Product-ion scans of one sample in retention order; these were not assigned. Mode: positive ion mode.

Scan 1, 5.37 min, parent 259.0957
Product m/z,Abund [%]
189.049,11
198.925,10
205.047,8
217.054,11
227.065,13
229.055,19
234.941,8
236.948,10
252.953,43
259.093,100

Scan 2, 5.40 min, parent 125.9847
Product m/z,Abund [%]
84.958,100
98.998,11
102.969,52
108.061,9
111.992,11
125.988,12

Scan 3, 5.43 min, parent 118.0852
Product m/z,Abund [%]
96.997,11
105.517,10
105.790,13
115.011,13
118.084,100

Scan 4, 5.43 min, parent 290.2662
Product m/z,Abund [%]
81.033,58
84.955,51
157.029,56
198.955,56
220.929,100
232.928,89
256.873,80
258.940,69
269.072,64
280.907,76

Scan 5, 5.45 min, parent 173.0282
Product m/z,Abund [%]
99.005,10
116.987,12
120.025,13
122.016,12
126.999,10
133.964,10
148.018,9
150.013,100
158.047,12
173.030,10

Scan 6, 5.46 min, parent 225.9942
Product m/z,Abund [%]
90.978,13
166.955,11
174.982,26
184.968,100
186.954,18
202.977,34
204.964,13
207.984,24
215.073,13
225.993,52

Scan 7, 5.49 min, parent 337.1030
Product m/z,Abund [%]
194.913,57
242.877,67
258.905,38
277.223,41
290.901,59
299.035,44
299.904,83
309.921,100
325.857,44
326.257,51

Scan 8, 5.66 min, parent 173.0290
Product m/z,Abund [%]
118.067,9
122.024,11
131.842,11
131.892,8
132.002,16
133.004,9
140.953,14
149.022,14
150.014,100
171.104,14

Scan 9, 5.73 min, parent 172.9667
Product m/z,Abund [%]
119.046,8
130.040,7
132.007,11
146.017,13
149.986,12
150.014,100
166.971,10
168.022,16
169.989,9
170.042,9

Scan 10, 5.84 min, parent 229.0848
Product m/z,Abund [%]
97.099,6
147.040,6
159.042,7
161.058,4
175.039,13
186.960,5
201.053,8
206.061,4
213.052,11
229.082,100

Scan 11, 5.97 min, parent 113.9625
Product m/z,Abund [%]
75.023,67
81.011,72
113.961,100

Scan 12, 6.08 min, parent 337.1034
Product m/z,Abund [%]
215.932,8
233.963,10
269.923,10
270.134,7
312.926,18
313.964,10
330.976,8
331.221,9
334.892,9
337.100,100

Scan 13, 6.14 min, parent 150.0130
Product m/z,Abund [%]
82.943,10
122.017,10
128.018,32
132.001,19
147.001,11
150.012,100

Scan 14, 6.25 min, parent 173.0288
Product m/z,Abund [%]
122.019,14
131.010,9
132.005,25
132.980,8
148.977,9
149.022,8
149.941,19
150.013,100
151.978,11
157.078,11

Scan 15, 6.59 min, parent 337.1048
Product m/z,Abund [%]
208.015,8
248.874,9
259.947,10
263.078,10
286.926,10
299.907,10
305.975,16
308.912,27
316.896,10
337.105,100

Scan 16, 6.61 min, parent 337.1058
Product m/z,Abund [%]
161.016,16
256.877,10
287.116,12
290.890,13
292.903,10
303.934,14
308.908,10
311.979,11
312.949,13
337.103,100

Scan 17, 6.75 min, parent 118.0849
Product m/z,Abund [%]
76.929,5
98.991,8
100.073,5
102.954,5
112.946,4
118.085,100

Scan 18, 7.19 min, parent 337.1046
Product m/z,Abund [%]
208.143,15
233.884,15
241.903,14
270.888,17
290.897,17
294.919,28
296.956,14
308.902,16
312.918,16
337.104,100

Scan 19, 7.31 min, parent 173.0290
Product m/z,Abund [%]
115.958,9
122.017,14
131.930,7
131.972,9
132.004,22
150.013,100
152.027,11
161.032,10
169.984,7
170.960,10

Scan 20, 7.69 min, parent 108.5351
Product m/z,Abund [%]
86.996,9
96.010,23
98.511,100
104.033,7
105.518,9

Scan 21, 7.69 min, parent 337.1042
Product m/z,Abund [%]
145.102,9
268.877,16
284.862,16
293.920,11
298.916,8
299.906,9
306.901,9
308.905,17
325.112,13
337.105,100

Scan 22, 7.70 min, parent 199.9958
Product m/z,Abund [%]
84.960,21
114.973,11
124.987,13
159.103,10
174.975,11
175.969,32
176.980,42
177.139,11
198.061,12
199.996,100

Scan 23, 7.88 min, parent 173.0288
Product m/z,Abund [%]
94.017,10
99.003,9
131.930,19
132.001,13
133.934,9
142.984,13
149.022,14
149.990,12
150.012,100
156.973,17

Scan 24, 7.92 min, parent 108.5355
Product m/z,Abund [%]
95.509,11
96.007,8
96.032,8
98.511,100
100.299,5
100.567,6
104.514,10

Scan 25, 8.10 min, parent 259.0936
Product m/z,Abund [%]
183.044,13
189.011,13
213.049,12
216.919,17
217.050,14
227.073,18
235.934,15
248.938,12
252.950,28
259.093,100

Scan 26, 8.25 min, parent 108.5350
Product m/z,Abund [%]
96.006,19
97.516,8
98.014,9
98.486,13
98.512,100
100.295,3

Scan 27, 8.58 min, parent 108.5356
Product m/z,Abund [%]
77.997,23
87.001,100
98.018,44
99.948,41
107.017,42

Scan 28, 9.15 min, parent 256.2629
Product m/z,Abund [%]
148.085,7
169.197,11
188.970,7
213.922,7
216.926,11
229.044,7
230.053,7
246.093,6
252.949,21
256.260,100

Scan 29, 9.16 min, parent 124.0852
Product m/z,Abund [%]
84.961,9
88.023,11
107.060,8
109.039,7
110.998,4
124.085,100

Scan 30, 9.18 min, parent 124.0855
Product m/z,Abund [%]
84.958,5
91.026,5
102.969,4
109.033,2
124.086,100

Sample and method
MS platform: maXis 4G
Run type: blank
Study: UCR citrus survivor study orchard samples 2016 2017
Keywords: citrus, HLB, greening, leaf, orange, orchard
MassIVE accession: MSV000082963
